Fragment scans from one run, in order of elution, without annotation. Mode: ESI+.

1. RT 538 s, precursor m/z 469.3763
| m/z | rel. int. |
|---|---|
| 129.989 | 227 |
| 154.060 | 335 |
| 226.954 | 664 |
| 240.984 | 341 |
| 252.918 | 255 |
| 265.953 | 482 |
| 268.965 | 250 |
| 301.136 | 324 |
| 329.157 | 250 |
| 333.970 | 307 |
| 338.327 | 261 |
| 376.326 | 284 |
| 401.289 | 494 |
| 401.315 | 380 |
| 429.481 | 278 |
| 434.469 | 284 |
| 465.912 | 267 |
| 466.322 | 392 |
| 466.827 | 392 |
| 467.184 | 341 |
| 467.320 | 380 |
| 467.375 | 999 |

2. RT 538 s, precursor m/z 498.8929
| m/z | rel. int. |
|---|---|
| 90.976 | 402 |
| 158.965 | 523 |
| 175.020 | 172 |
| 226.952 | 999 |
| 258.234 | 150 |
| 264.275 | 234 |
| 294.938 | 172 |
| 296.947 | 201 |
| 335.033 | 205 |
| 362.925 | 256 |
| 366.080 | 183 |
| 371.208 | 150 |
| 398.305 | 183 |
| 430.905 | 194 |
| 440.271 | 187 |
| 455.123 | 179 |
| 455.238 | 154 |
| 465.309 | 216 |
| 496.300 | 220 |
| 496.335 | 172 |
| 497.309 | 252 |
| 497.384 | 728 |

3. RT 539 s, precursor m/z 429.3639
| m/z | rel. int. |
|---|---|
| 90.973 | 331 |
| 95.085 | 158 |
| 147.116 | 251 |
| 158.960 | 373 |
| 159.116 | 207 |
| 175.123 | 149 |
| 175.146 | 137 |
| 187.110 | 137 |
| 189.124 | 235 |
| 213.151 | 142 |
| 215.140 | 142 |
| 226.952 | 999 |
| 229.200 | 161 |
| 231.174 | 137 |
| 275.275 | 149 |
| 294.936 | 219 |
| 327.827 | 140 |
| 360.323 | 207 |
| 361.189 | 151 |
| 362.920 | 228 |
| 427.302 | 247 |
| 427.358 | 147 |

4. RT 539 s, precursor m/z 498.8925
| m/z | rel. int. |
|---|---|
| 90.976 | 379 |
| 125.143 | 164 |
| 158.963 | 738 |
| 161.080 | 171 |
| 212.242 | 161 |
| 218.919 | 251 |
| 221.137 | 211 |
| 226.952 | 999 |
| 294.941 | 161 |
| 301.209 | 141 |
| 303.122 | 141 |
| 316.160 | 174 |
| 339.283 | 174 |
| 362.926 | 309 |
| 363.344 | 158 |
| 363.943 | 188 |
| 375.292 | 191 |
| 428.278 | 151 |
| 441.304 | 436 |
| 495.848 | 158 |
| 497.289 | 161 |
| 497.378 | 560 |

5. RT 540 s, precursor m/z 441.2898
| m/z | rel. int. |
|---|---|
| 127.105 | 899 |
| 171.004 | 566 |
| 238.909 | 783 |
| 240.194 | 866 |
| 244.223 | 533 |
| 256.944 | 533 |
| 267.778 | 982 |
| 273.218 | 766 |
| 303.129 | 799 |
| 308.891 | 866 |
| 315.155 | 549 |
| 371.178 | 483 |
| 376.311 | 466 |
| 395.320 | 733 |
| 399.215 | 866 |
| 422.355 | 649 |
| 435.362 | 500 |
| 436.929 | 483 |
| 439.242 | 999 |
| 439.270 | 733 |
| 439.308 | 899 |
| 439.339 | 666 |

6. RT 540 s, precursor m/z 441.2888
| m/z | rel. int. |
|---|---|
| 149.131 | 916 |
| 158.961 | 733 |
| 160.125 | 883 |
| 187.813 | 999 |
| 226.946 | 899 |
| 308.129 | 616 |
| 316.161 | 799 |
| 330.959 | 616 |
| 376.323 | 616 |
| 385.361 | 849 |
| 391.189 | 650 |
| 403.343 | 816 |
| 406.214 | 949 |
| 421.358 | 616 |
| 438.484 | 716 |
| 438.787 | 750 |
| 439.263 | 549 |
| 439.297 | 583 |
| 439.336 | 699 |
| 439.375 | 599 |
| 439.407 | 583 |
| 439.509 | 883 |

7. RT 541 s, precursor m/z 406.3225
| m/z | rel. int. |
|---|---|
| 134.997 | 101 |
| 186.142 | 112 |
| 203.060 | 64 |
| 233.192 | 87 |
| 265.206 | 75 |
| 336.193 | 62 |
| 339.148 | 77 |
| 359.150 | 62 |
| 359.316 | 72 |
| 360.323 | 199 |
| 361.326 | 39 |
| 362.056 | 60 |
| 365.149 | 29 |
| 366.417 | 72 |
| 367.202 | 77 |
| 386.327 | 77 |
| 406.328 | 999 |

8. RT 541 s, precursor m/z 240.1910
| m/z | rel. int. |
|---|---|
| 111.081 | 999 |
| 125.099 | 926 |
| 152.113 | 890 |
| 181.155 | 291 |
| 197.056 | 926 |
| 197.210 | 309 |
| 209.117 | 672 |
| 237.754 | 527 |

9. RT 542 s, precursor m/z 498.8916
| m/z | rel. int. |
|---|---|
| 90.974 | 366 |
| 123.037 | 93 |
| 158.964 | 263 |
| 186.914 | 103 |
| 226.953 | 999 |
| 227.225 | 116 |
| 227.960 | 116 |
| 252.922 | 103 |
| 273.130 | 120 |
| 294.945 | 89 |
| 298.917 | 110 |
| 355.261 | 105 |
| 360.324 | 99 |
| 362.227 | 89 |
| 363.926 | 105 |
| 397.293 | 112 |
| 407.301 | 79 |
| 430.923 | 163 |
| 441.288 | 83 |
| 496.325 | 105 |
| 496.856 | 103 |
| 497.385 | 314 |

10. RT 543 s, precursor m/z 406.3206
| m/z | rel. int. |
|---|---|
| 135.006 | 677 |
| 191.178 | 398 |
| 205.184 | 559 |
| 268.962 | 301 |
| 271.990 | 419 |
| 320.859 | 484 |
| 349.195 | 440 |
| 350.267 | 365 |
| 360.327 | 977 |
| 360.921 | 333 |
| 361.321 | 709 |
| 362.878 | 365 |
| 365.229 | 387 |
| 365.347 | 462 |
| 383.858 | 204 |
| 404.178 | 387 |
| 404.287 | 247 |
| 404.323 | 999 |

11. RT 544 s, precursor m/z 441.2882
| m/z | rel. int. |
|---|---|
| 112.897 | 584 |
| 158.969 | 752 |
| 171.007 | 104 |
| 179.136 | 467 |
| 194.023 | 610 |
| 233.231 | 571 |
| 258.063 | 480 |
| 269.096 | 402 |
| 315.162 | 571 |
| 328.837 | 285 |
| 339.302 | 649 |
| 350.151 | 493 |
| 371.164 | 727 |
| 374.723 | 182 |
| 380.699 | 999 |
| 396.252 | 467 |
| 423.289 | 623 |
| 425.409 | 402 |
| 438.083 | 259 |
| 439.317 | 714 |
| 439.348 | 934 |
| 439.401 | 311 |

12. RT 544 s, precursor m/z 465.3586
| m/z | rel. int. |
|---|---|
| 90.975 | 610 |
| 132.993 | 466 |
| 195.000 | 377 |
| 226.946 | 655 |
| 242.932 | 477 |
| 258.722 | 422 |
| 275.167 | 444 |
| 283.268 | 477 |
| 288.802 | 289 |
| 344.104 | 566 |
| 362.947 | 588 |
| 364.385 | 466 |
| 372.350 | 488 |
| 395.270 | 277 |
| 398.203 | 488 |
| 418.334 | 999 |
| 419.323 | 577 |
| 425.339 | 488 |
| 430.898 | 277 |
| 463.318 | 555 |
| 463.362 | 500 |
| 463.421 | 511 |

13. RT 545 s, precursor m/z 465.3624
| m/z | rel. int. |
|---|---|
| 90.975 | 725 |
| 158.961 | 999 |
| 198.181 | 596 |
| 200.947 | 903 |
| 226.944 | 967 |
| 227.141 | 693 |
| 227.957 | 693 |
| 259.913 | 774 |
| 331.176 | 854 |
| 366.195 | 564 |
| 385.169 | 709 |
| 407.245 | 677 |
| 418.328 | 870 |
| 422.327 | 596 |
| 430.807 | 661 |
| 442.183 | 645 |
| 447.388 | 757 |
| 448.310 | 838 |
| 460.161 | 564 |
| 463.266 | 903 |
| 463.321 | 854 |
| 463.333 | 757 |

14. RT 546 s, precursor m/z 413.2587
| m/z | rel. int. |
|---|---|
| 142.957 | 357 |
| 150.128 | 763 |
| 150.149 | 457 |
| 151.147 | 278 |
| 157.097 | 357 |
| 189.114 | 371 |
| 210.891 | 357 |
| 213.206 | 350 |
| 216.939 | 314 |
| 220.214 | 392 |
| 301.139 | 321 |
| 312.227 | 464 |
| 339.346 | 407 |
| 348.875 | 293 |
| 349.365 | 414 |
| 349.376 | 400 |
| 377.328 | 378 |
| 395.344 | 307 |
| 396.390 | 335 |
| 410.377 | 492 |
| 411.364 | 856 |
| 413.265 | 999 |

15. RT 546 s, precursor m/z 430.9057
| m/z | rel. int. |
|---|---|
| 90.977 | 89 |
| 95.085 | 119 |
| 158.962 | 791 |
| 164.144 | 103 |
| 169.060 | 144 |
| 177.016 | 96 |
| 226.950 | 999 |
| 227.957 | 85 |
| 228.953 | 105 |
| 272.150 | 108 |
| 282.183 | 121 |
| 294.935 | 204 |
| 362.786 | 117 |
| 362.935 | 231 |
| 363.925 | 80 |
| 365.201 | 105 |
| 428.726 | 99 |
| 429.246 | 142 |
| 429.304 | 147 |
| 429.352 | 137 |
| 429.364 | 96 |
| 429.383 | 112 |

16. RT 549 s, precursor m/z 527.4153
| m/z | rel. int. |
|---|---|
| 119.088 | 969 |
| 129.989 | 760 |
| 158.908 | 999 |
| 158.970 | 775 |
| 219.105 | 656 |
| 226.955 | 701 |
| 226.967 | 910 |
| 251.189 | 701 |
| 256.236 | 686 |
| 265.972 | 656 |
| 283.256 | 641 |
| 407.348 | 641 |
| 462.391 | 805 |
| 468.880 | 641 |
| 494.346 | 850 |
| 520.099 | 671 |
| 524.366 | 730 |
| 524.858 | 805 |
| 525.270 | 865 |
| 525.330 | 745 |
| 525.364 | 775 |
| 525.437 | 760 |

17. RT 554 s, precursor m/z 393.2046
| m/z | rel. int. |
|---|---|
| 158.964 | 718 |
| 191.071 | 647 |
| 195.130 | 774 |
| 226.982 | 521 |
| 239.248 | 999 |
| 265.968 | 436 |
| 279.156 | 197 |
| 302.226 | 591 |
| 312.368 | 197 |
| 326.906 | 591 |
| 346.308 | 563 |
| 368.267 | 605 |
| 391.322 | 521 |

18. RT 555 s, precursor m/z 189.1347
| m/z | rel. int. |
|---|---|
| 98.107 | 108 |
| 99.859 | 76 |
| 103.950 | 118 |
| 106.905 | 92 |
| 147.927 | 118 |
| 149.116 | 102 |
| 174.115 | 106 |
| 189.138 | 999 |

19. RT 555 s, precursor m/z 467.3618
| m/z | rel. int. |
|---|---|
| 158.963 | 276 |
| 226.942 | 154 |
| 265.958 | 504 |
| 283.193 | 593 |
| 298.909 | 504 |
| 325.776 | 146 |
| 329.725 | 244 |
| 329.837 | 195 |
| 378.817 | 300 |
| 379.223 | 431 |
| 383.140 | 179 |
| 423.132 | 382 |
| 464.345 | 317 |
| 465.259 | 325 |
| 465.370 | 999 |
| 465.414 | 122 |
| 465.830 | 98 |

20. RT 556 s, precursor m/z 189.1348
| m/z | rel. int. |
|---|---|
| 140.910 | 14 |
| 147.936 | 88 |
| 149.115 | 138 |
| 149.925 | 124 |
| 173.100 | 67 |
| 189.138 | 999 |

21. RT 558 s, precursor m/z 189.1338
| m/z | rel. int. |
|---|---|
| 110.066 | 761 |
| 120.986 | 587 |
| 129.987 | 682 |
| 146.908 | 254 |
| 147.921 | 618 |
| 148.988 | 951 |
| 149.118 | 999 |
| 149.939 | 967 |
| 150.124 | 793 |

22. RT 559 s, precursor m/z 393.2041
| m/z | rel. int. |
|---|---|
| 123.119 | 984 |
| 159.122 | 999 |
| 168.041 | 686 |
| 212.128 | 626 |
| 226.950 | 835 |
| 226.986 | 537 |
| 242.920 | 388 |
| 270.320 | 462 |
| 313.101 | 492 |
| 326.975 | 596 |
| 348.260 | 492 |
| 349.356 | 388 |
| 391.186 | 522 |
| 391.248 | 746 |

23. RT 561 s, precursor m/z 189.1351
| m/z | rel. int. |
|---|---|
| 107.971 | 137 |
| 147.925 | 33 |
| 148.112 | 134 |
| 149.118 | 109 |
| 165.941 | 128 |
| 189.137 | 999 |

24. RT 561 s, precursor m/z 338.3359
| m/z | rel. int. |
|---|---|
| 100.074 | 681 |
| 100.108 | 926 |
| 107.080 | 767 |
| 125.096 | 637 |
| 184.892 | 840 |
| 198.180 | 999 |
| 200.955 | 781 |
| 205.076 | 810 |
| 212.205 | 579 |
| 226.209 | 898 |
| 227.176 | 738 |
| 242.048 | 651 |
| 254.252 | 666 |
| 284.042 | 492 |
| 285.287 | 130 |
| 303.302 | 463 |
| 321.183 | 362 |
| 321.324 | 637 |
| 336.266 | 854 |

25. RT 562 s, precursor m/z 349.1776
| m/z | rel. int. |
|---|---|
| 90.975 | 827 |
| 95.081 | 968 |
| 123.083 | 968 |
| 151.155 | 874 |
| 188.985 | 968 |
| 237.227 | 593 |
| 257.928 | 906 |
| 265.971 | 500 |
| 269.269 | 703 |
| 276.231 | 968 |
| 280.231 | 437 |
| 281.145 | 500 |
| 304.319 | 577 |
| 305.254 | 531 |
| 321.319 | 999 |
| 323.209 | 296 |
| 347.156 | 843 |
| 347.271 | 375 |

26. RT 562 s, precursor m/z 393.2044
| m/z | rel. int. |
|---|---|
| 129.989 | 965 |
| 142.938 | 609 |
| 196.177 | 999 |
| 226.956 | 982 |
| 229.188 | 846 |
| 307.745 | 474 |
| 348.288 | 762 |
| 351.247 | 643 |
| 391.240 | 914 |

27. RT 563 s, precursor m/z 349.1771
| m/z | rel. int. |
|---|---|
| 98.119 | 872 |
| 121.100 | 726 |
| 125.101 | 817 |
| 141.157 | 654 |
| 142.150 | 763 |
| 198.181 | 690 |
| 222.192 | 872 |
| 226.964 | 999 |
| 289.143 | 945 |
| 303.310 | 672 |
| 307.253 | 618 |
| 321.318 | 799 |
| 333.309 | 926 |
| 345.219 | 436 |
| 345.807 | 418 |
| 347.156 | 763 |
| 347.267 | 636 |

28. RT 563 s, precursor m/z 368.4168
| m/z | rel. int. |
|---|---|
| 81.069 | 784 |
| 93.129 | 984 |
| 150.134 | 492 |
| 198.038 | 261 |
| 216.919 | 507 |
| 234.887 | 584 |
| 252.884 | 522 |
| 254.983 | 645 |
| 292.261 | 676 |
| 301.213 | 707 |
| 302.229 | 707 |
| 324.320 | 661 |
| 326.711 | 492 |
| 340.847 | 768 |
| 345.182 | 399 |
| 345.345 | 661 |
| 350.307 | 246 |
| 350.333 | 707 |
| 351.340 | 599 |
| 356.796 | 999 |
| 366.142 | 722 |
| 366.367 | 615 |

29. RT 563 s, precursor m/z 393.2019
| m/z | rel. int. |
|---|---|
| 90.973 | 681 |
| 113.125 | 863 |
| 149.024 | 923 |
| 183.100 | 848 |
| 226.953 | 605 |
| 257.031 | 999 |
| 312.132 | 666 |
| 321.302 | 288 |
| 322.258 | 681 |
| 325.022 | 832 |
| 348.269 | 590 |

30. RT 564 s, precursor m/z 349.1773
| m/z | rel. int. |
|---|---|
| 97.098 | 753 |
| 109.104 | 999 |
| 137.095 | 753 |
| 197.973 | 826 |
| 224.201 | 898 |
| 249.222 | 536 |
| 266.253 | 449 |
| 279.871 | 87 |
| 290.745 | 435 |
| 304.246 | 492 |
| 304.273 | 463 |
| 321.311 | 579 |
| 322.326 | 478 |
| 333.214 | 666 |
| 345.303 | 304 |
| 347.160 | 550 |
| 347.244 | 521 |

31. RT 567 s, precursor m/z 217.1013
| m/z | rel. int. |
|---|---|
| 80.951 | 147 |
| 84.005 | 26 |
| 90.978 | 80 |
| 148.926 | 71 |
| 193.956 | 61 |
| 217.104 | 999 |

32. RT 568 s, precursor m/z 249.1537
| m/z | rel. int. |
|---|---|
| 208.079 | 51 |
| 234.107 | 215 |
| 249.157 | 999 |

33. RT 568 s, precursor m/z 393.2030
| m/z | rel. int. |
|---|---|
| 167.038 | 132 |
| 191.921 | 95 |
| 197.973 | 146 |
| 226.950 | 251 |
| 233.219 | 127 |
| 328.227 | 108 |
| 336.280 | 70 |
| 345.207 | 97 |
| 349.871 | 135 |
| 350.355 | 119 |
| 351.339 | 113 |
| 393.208 | 999 |

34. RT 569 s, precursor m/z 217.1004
| m/z | rel. int. |
|---|---|
| 80.946 | 71 |
| 82.946 | 43 |
| 90.977 | 183 |
| 143.989 | 40 |
| 172.943 | 46 |
| 175.956 | 37 |
| 189.962 | 26 |
| 217.104 | 999 |

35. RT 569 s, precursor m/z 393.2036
| m/z | rel. int. |
|---|---|
| 129.991 | 123 |
| 169.975 | 102 |
| 193.116 | 155 |
| 200.952 | 141 |
| 275.265 | 105 |
| 287.203 | 153 |
| 323.051 | 99 |
| 327.210 | 144 |
| 348.086 | 111 |
| 350.012 | 72 |
| 352.806 | 141 |
| 391.203 | 150 |
| 391.313 | 194 |
| 393.209 | 999 |

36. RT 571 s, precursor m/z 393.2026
| m/z | rel. int. |
|---|---|
| 90.973 | 999 |
| 123.120 | 843 |
| 149.021 | 636 |
| 150.126 | 558 |
| 151.152 | 727 |
| 226.948 | 519 |
| 242.924 | 532 |
| 256.959 | 714 |
| 322.253 | 545 |
| 352.948 | 91 |
| 374.898 | 856 |
| 388.013 | 247 |
| 391.210 | 649 |

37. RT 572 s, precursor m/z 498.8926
| m/z | rel. int. |
|---|---|
| 90.975 | 128 |
| 136.069 | 93 |
| 158.963 | 577 |
| 226.949 | 999 |
| 226.984 | 107 |
| 250.883 | 124 |
| 283.279 | 124 |
| 294.941 | 112 |
| 298.915 | 119 |
| 320.797 | 152 |
| 360.212 | 121 |
| 361.146 | 107 |
| 362.921 | 269 |
| 363.946 | 100 |
| 430.907 | 254 |
| 430.945 | 98 |
| 431.970 | 84 |
| 432.338 | 128 |
| 496.564 | 107 |
| 496.817 | 93 |
| 497.260 | 98 |
| 497.358 | 84 |

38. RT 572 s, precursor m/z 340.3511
| m/z | rel. int. |
|---|---|
| 131.121 | 114 |
| 141.956 | 61 |
| 213.199 | 71 |
| 214.990 | 15 |
| 294.182 | 121 |
| 294.305 | 76 |
| 322.313 | 106 |
| 328.009 | 101 |
| 338.338 | 116 |
| 340.356 | 999 |

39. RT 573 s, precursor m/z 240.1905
| m/z | rel. int. |
|---|---|
| 125.100 | 475 |
| 152.107 | 999 |
| 179.024 | 637 |
| 181.166 | 712 |
| 182.164 | 699 |
| 209.105 | 337 |

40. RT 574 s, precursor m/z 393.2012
| m/z | rel. int. |
|---|---|
| 90.974 | 886 |
| 129.993 | 774 |
| 149.029 | 999 |
| 158.968 | 535 |
| 226.942 | 619 |
| 255.969 | 760 |
| 377.180 | 704 |
| 389.831 | 281 |
| 390.031 | 605 |
| 391.172 | 521 |
| 391.219 | 422 |
| 391.337 | 267 |

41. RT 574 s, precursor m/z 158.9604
| m/z | rel. int. |
|---|---|
| 90.976 | 999 |
| 91.011 | 114 |
| 91.041 | 38 |
| 91.976 | 74 |
| 96.013 | 59 |
| 102.089 | 74 |
| 121.964 | 79 |
| 158.964 | 118 |

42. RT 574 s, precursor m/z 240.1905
| m/z | rel. int. |
|---|---|
| 89.057 | 414 |
| 97.094 | 464 |
| 107.081 | 575 |
| 125.096 | 343 |
| 126.104 | 525 |
| 136.071 | 252 |
| 158.965 | 999 |
| 181.159 | 434 |
| 181.841 | 202 |
| 216.049 | 373 |
| 224.195 | 525 |

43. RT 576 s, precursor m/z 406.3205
| m/z | rel. int. |
|---|---|
| 95.071 | 479 |
| 197.058 | 458 |
| 200.951 | 531 |
| 203.082 | 208 |
| 270.969 | 416 |
| 320.858 | 593 |
| 327.163 | 375 |
| 360.320 | 999 |
| 360.360 | 323 |
| 362.896 | 177 |
| 364.152 | 125 |
| 399.716 | 239 |

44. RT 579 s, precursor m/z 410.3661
| m/z | rel. int. |
|---|---|
| 95.083 | 110 |
| 97.100 | 132 |
| 125.098 | 116 |
| 147.112 | 127 |
| 151.147 | 125 |
| 178.077 | 154 |
| 180.146 | 118 |
| 185.163 | 134 |
| 226.226 | 123 |
| 234.228 | 112 |
| 263.276 | 107 |
| 270.223 | 125 |
| 292.263 | 107 |
| 334.322 | 145 |
| 338.342 | 159 |
| 348.313 | 201 |
| 350.348 | 107 |
| 367.369 | 215 |
| 376.318 | 230 |
| 377.322 | 179 |
| 393.345 | 152 |
| 410.371 | 999 |

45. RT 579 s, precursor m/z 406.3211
| m/z | rel. int. |
|---|---|
| 114.906 | 42 |
| 129.986 | 354 |
| 162.919 | 361 |
| 200.949 | 850 |
| 203.071 | 191 |
| 226.019 | 397 |
| 269.968 | 418 |
| 286.087 | 276 |
| 315.148 | 255 |
| 360.321 | 999 |
| 361.249 | 510 |
| 361.319 | 397 |
| 388.852 | 241 |

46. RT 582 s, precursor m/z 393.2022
| m/z | rel. int. |
|---|---|
| 90.977 | 559 |
| 132.965 | 879 |
| 142.104 | 999 |
| 226.953 | 739 |
| 227.951 | 540 |
| 265.966 | 859 |
| 325.237 | 859 |
| 391.208 | 599 |
| 391.235 | 979 |

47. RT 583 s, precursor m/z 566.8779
| m/z | rel. int. |
|---|---|
| 129.989 | 224 |
| 146.016 | 207 |
| 158.963 | 428 |
| 166.105 | 172 |
| 226.951 | 999 |
| 227.953 | 361 |
| 282.286 | 196 |
| 294.940 | 179 |
| 297.273 | 196 |
| 312.338 | 172 |
| 326.224 | 168 |
| 362.925 | 960 |
| 363.936 | 210 |
| 364.935 | 252 |
| 429.332 | 200 |
| 430.911 | 477 |
| 434.328 | 186 |
| 533.814 | 172 |
| 535.835 | 210 |
| 564.391 | 175 |
| 564.595 | 175 |
| 564.937 | 182 |

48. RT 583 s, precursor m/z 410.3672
| m/z | rel. int. |
|---|---|
| 97.102 | 973 |
| 100.078 | 444 |
| 111.114 | 461 |
| 162.947 | 589 |
| 191.182 | 436 |
| 216.918 | 999 |
| 233.230 | 436 |
| 251.229 | 436 |
| 255.243 | 427 |
| 315.286 | 436 |
| 316.308 | 504 |
| 331.298 | 760 |
| 333.311 | 461 |
| 338.342 | 854 |
| 338.373 | 649 |
| 342.879 | 444 |
| 348.319 | 598 |
| 350.338 | 564 |
| 358.308 | 427 |
| 359.303 | 461 |
| 376.320 | 888 |
| 408.327 | 436 |

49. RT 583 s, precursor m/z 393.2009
| m/z | rel. int. |
|---|---|
| 90.973 | 591 |
| 149.931 | 548 |
| 158.963 | 999 |
| 186.878 | 580 |
| 322.243 | 559 |
| 325.139 | 408 |
| 337.171 | 355 |
| 352.896 | 258 |
| 387.798 | 183 |
| 391.174 | 430 |
| 391.231 | 483 |

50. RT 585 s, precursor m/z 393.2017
| m/z | rel. int. |
|---|---|
| 113.138 | 999 |
| 149.017 | 705 |
| 150.127 | 690 |
| 158.959 | 705 |
| 180.203 | 970 |
| 226.945 | 500 |
| 268.956 | 529 |
| 294.939 | 264 |
| 325.023 | 588 |
| 351.333 | 867 |
| 391.189 | 690 |

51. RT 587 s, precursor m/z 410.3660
| m/z | rel. int. |
|---|---|
| 99.115 | 141 |
| 109.099 | 149 |
| 124.114 | 136 |
| 125.129 | 167 |
| 150.124 | 149 |
| 156.140 | 126 |
| 189.168 | 126 |
| 208.171 | 177 |
| 234.189 | 141 |
| 250.269 | 141 |
| 253.228 | 170 |
| 266.256 | 139 |
| 274.898 | 136 |
| 322.309 | 128 |
| 338.341 | 249 |
| 348.324 | 324 |
| 350.329 | 139 |
| 350.355 | 131 |
| 376.323 | 393 |
| 378.325 | 177 |
| 393.338 | 190 |
| 410.372 | 999 |

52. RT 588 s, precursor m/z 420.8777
| m/z | rel. int. |
|---|---|
| 80.950 | 340 |
| 82.944 | 235 |
| 151.137 | 327 |
| 158.963 | 999 |
| 159.970 | 307 |
| 193.193 | 229 |
| 216.920 | 594 |
| 217.921 | 470 |
| 218.934 | 411 |
| 226.951 | 287 |
| 265.966 | 353 |
| 333.307 | 183 |
| 350.342 | 340 |
| 352.893 | 248 |
| 353.272 | 379 |
| 353.898 | 320 |
| 354.895 | 274 |
| 376.317 | 313 |
| 418.321 | 222 |
| 418.814 | 392 |
| 419.221 | 242 |
| 419.276 | 300 |

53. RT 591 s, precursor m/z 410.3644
| m/z | rel. int. |
|---|---|
| 109.099 | 486 |
| 135.119 | 648 |
| 137.139 | 603 |
| 142.123 | 504 |
| 149.135 | 612 |
| 150.129 | 585 |
| 176.159 | 513 |
| 216.921 | 558 |
| 223.234 | 549 |
| 226.942 | 558 |
| 231.220 | 576 |
| 236.201 | 513 |
| 239.226 | 585 |
| 321.319 | 495 |
| 343.117 | 648 |
| 348.333 | 603 |
| 367.376 | 801 |
| 376.323 | 999 |
| 377.322 | 513 |
| 379.964 | 495 |
| 393.358 | 594 |
| 408.140 | 693 |

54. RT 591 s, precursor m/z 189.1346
| m/z | rel. int. |
|---|---|
| 91.095 | 126 |
| 133.169 | 14 |
| 147.931 | 109 |
| 149.121 | 121 |
| 149.955 | 145 |
| 160.094 | 133 |
| 174.115 | 123 |
| 189.138 | 999 |

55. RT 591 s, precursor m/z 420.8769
| m/z | rel. int. |
|---|---|
| 81.067 | 347 |
| 90.975 | 270 |
| 148.936 | 250 |
| 158.968 | 451 |
| 216.920 | 742 |
| 218.912 | 506 |
| 223.130 | 298 |
| 226.950 | 999 |
| 229.127 | 395 |
| 233.225 | 243 |
| 264.234 | 284 |
| 290.250 | 291 |
| 293.184 | 368 |
| 348.339 | 264 |
| 350.351 | 715 |
| 351.197 | 354 |
| 352.903 | 333 |
| 358.312 | 270 |
| 376.328 | 284 |
| 419.185 | 298 |
| 419.276 | 298 |
| 419.337 | 326 |

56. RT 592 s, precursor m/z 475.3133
| m/z | rel. int. |
|---|---|
| 90.935 | 466 |
| 90.975 | 680 |
| 158.968 | 760 |
| 180.951 | 972 |
| 187.033 | 666 |
| 200.950 | 733 |
| 205.044 | 586 |
| 210.922 | 480 |
| 216.919 | 586 |
| 226.951 | 533 |
| 317.949 | 613 |
| 336.927 | 733 |
| 406.341 | 506 |
| 406.811 | 546 |
| 407.329 | 560 |
| 409.251 | 533 |
| 411.924 | 880 |
| 438.836 | 466 |
| 469.734 | 600 |
| 473.308 | 693 |
| 473.354 | 773 |
| 473.668 | 999 |

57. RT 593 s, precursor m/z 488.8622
| m/z | rel. int. |
|---|---|
| 90.979 | 372 |
| 158.962 | 674 |
| 200.952 | 414 |
| 216.922 | 999 |
| 217.919 | 201 |
| 218.918 | 792 |
| 226.951 | 715 |
| 229.051 | 260 |
| 232.134 | 189 |
| 304.856 | 219 |
| 352.899 | 556 |
| 354.010 | 248 |
| 354.048 | 378 |
| 354.936 | 290 |
| 355.900 | 349 |
| 405.197 | 195 |
| 405.883 | 183 |
| 420.887 | 390 |
| 430.920 | 177 |
| 442.336 | 266 |
| 451.339 | 207 |
| 487.330 | 219 |

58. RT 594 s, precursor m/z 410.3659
| m/z | rel. int. |
|---|---|
| 114.090 | 289 |
| 139.146 | 274 |
| 150.133 | 505 |
| 155.147 | 294 |
| 198.180 | 304 |
| 206.895 | 309 |
| 207.184 | 274 |
| 226.220 | 299 |
| 238.220 | 274 |
| 254.249 | 269 |
| 264.240 | 269 |
| 279.295 | 333 |
| 292.227 | 313 |
| 321.315 | 269 |
| 334.385 | 343 |
| 339.342 | 333 |
| 341.869 | 299 |
| 348.323 | 509 |
| 351.339 | 284 |
| 359.326 | 289 |
| 367.363 | 411 |
| 376.319 | 999 |

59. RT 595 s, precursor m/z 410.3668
| m/z | rel. int. |
|---|---|
| 95.085 | 182 |
| 108.087 | 176 |
| 122.105 | 210 |
| 158.966 | 214 |
| 170.160 | 176 |
| 196.188 | 214 |
| 210.177 | 207 |
| 216.910 | 182 |
| 233.222 | 185 |
| 236.198 | 185 |
| 332.344 | 204 |
| 338.335 | 368 |
| 342.300 | 198 |
| 348.323 | 229 |
| 351.346 | 176 |
| 358.310 | 273 |
| 367.373 | 289 |
| 376.322 | 999 |
| 377.324 | 248 |
| 378.327 | 233 |
| 391.205 | 188 |
| 408.371 | 210 |

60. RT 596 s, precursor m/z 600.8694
| m/z | rel. int. |
|---|---|
| 90.977 | 246 |
| 158.967 | 254 |
| 159.961 | 139 |
| 226.952 | 999 |
| 261.120 | 120 |
| 267.180 | 212 |
| 294.942 | 256 |
| 297.079 | 136 |
| 329.025 | 131 |
| 334.240 | 204 |
| 362.928 | 390 |
| 363.931 | 272 |
| 394.902 | 170 |
| 430.913 | 327 |
| 538.318 | 160 |
| 566.893 | 131 |
| 567.879 | 128 |
| 567.983 | 149 |
| 597.903 | 144 |
| 598.049 | 139 |
| 598.589 | 141 |
| 599.144 | 141 |

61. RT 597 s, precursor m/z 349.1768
| m/z | rel. int. |
|---|---|
| 83.084 | 666 |
| 90.979 | 999 |
| 95.087 | 724 |
| 145.966 | 796 |
| 150.128 | 623 |
| 201.031 | 883 |
| 211.092 | 724 |
| 212.233 | 883 |
| 280.893 | 796 |
| 288.912 | 550 |
| 306.899 | 420 |
| 309.292 | 492 |
| 319.138 | 536 |
| 321.332 | 420 |
| 334.340 | 449 |
| 347.091 | 420 |
| 347.139 | 666 |
| 347.236 | 348 |
| 347.314 | 507 |

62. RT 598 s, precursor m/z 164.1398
| m/z | rel. int. |
|---|---|
| 102.970 | 120 |
| 105.032 | 57 |
| 118.964 | 66 |
| 129.966 | 64 |
| 134.098 | 59 |
| 134.968 | 46 |
| 135.100 | 76 |
| 145.953 | 62 |
| 147.992 | 67 |
| 152.975 | 87 |
| 152.997 | 95 |
| 162.039 | 24 |
| 164.143 | 999 |

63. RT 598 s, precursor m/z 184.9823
| m/z | rel. int. |
|---|---|
| 84.957 | 280 |
| 98.966 | 116 |
| 99.968 | 383 |
| 102.990 | 95 |
| 112.953 | 112 |
| 114.953 | 207 |
| 116.970 | 408 |
| 117.978 | 398 |
| 119.976 | 106 |
| 125.985 | 421 |
| 126.975 | 114 |
| 127.975 | 213 |
| 129.968 | 122 |
| 133.978 | 100 |
| 140.993 | 130 |
| 142.987 | 168 |
| 143.959 | 999 |
| 143.995 | 257 |
| 160.938 | 114 |
| 161.967 | 665 |
| 162.001 | 185 |
| 179.977 | 263 |

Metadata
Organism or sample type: Homo sapiens
Acquired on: maXis
This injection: material: hand skin swab; method: maXis Impact, ESI positive; time: 4 months after first collection (Time2); extract: ethanol-water (1:1)
Title: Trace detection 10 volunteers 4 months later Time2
